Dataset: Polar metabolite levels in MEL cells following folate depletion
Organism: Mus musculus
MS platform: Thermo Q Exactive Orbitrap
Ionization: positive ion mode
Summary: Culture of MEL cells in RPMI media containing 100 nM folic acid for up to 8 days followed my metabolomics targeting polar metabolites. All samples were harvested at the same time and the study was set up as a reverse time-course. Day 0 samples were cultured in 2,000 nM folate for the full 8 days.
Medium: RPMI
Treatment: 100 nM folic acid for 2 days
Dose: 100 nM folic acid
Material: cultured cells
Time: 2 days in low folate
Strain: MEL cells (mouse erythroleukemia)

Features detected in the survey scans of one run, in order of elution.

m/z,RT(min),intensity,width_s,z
98.071,0.26,1.9e5,6,-
112.087,0.90,5.1e5,6,-
137.082,0.90,2.8e5,6,-
115.086,0.90,9.3e4,16,-
126.066,0.90,8.0e4,15,-
177.113,0.90,7.8e4,41,-
110.071,0.90,6.9e4,6,-
113.071,0.90,6.8e4,10,-
98.071,0.93,1.4e5,19,-
257.152,0.98,8.0e4,10,-
179.092,1.05,7.7e4,9,-
257.153,1.25,6.8e4,28,-
112.087,1.37,4.7e5,6,-
237.196,1.37,3.7e5,47,1
384.403,1.37,2.6e5,44,1
137.082,1.37,2.2e5,6,-
140.082,1.37,2.1e5,7,-
152.082,1.37,9.2e4,13,-
126.066,1.37,8.1e4,18,-
202.108,1.37,8.1e4,4,-
150.102,1.37,8.0e4,10,-
246.133,1.37,7.6e4,84,-
139.087,1.37,7.2e4,16,-
98.071,1.40,2.3e5,6,-
154.097,1.40,1.3e5,7,-
97.076,1.40,1.1e5,6,-
179.092,1.40,8.2e4,7,-
143.081,1.40,7.5e4,77,-
325.273,1.55,1.0e5,6,-
387.289,1.57,8.0e5,4,1
821.531,1.57,7.5e5,6,-
313.273,1.57,6.5e5,4,1
311.257,1.57,5.5e5,5,1
337.273,1.57,5.2e5,3,-
663.453,1.57,3.6e5,6,-
363.289,1.57,3.3e5,5,-
341.304,1.57,2.3e5,3,-
365.305,1.57,1.8e5,3,-
547.472,1.57,1.1e5,3,-
257.222,1.57,1.1e5,4,-
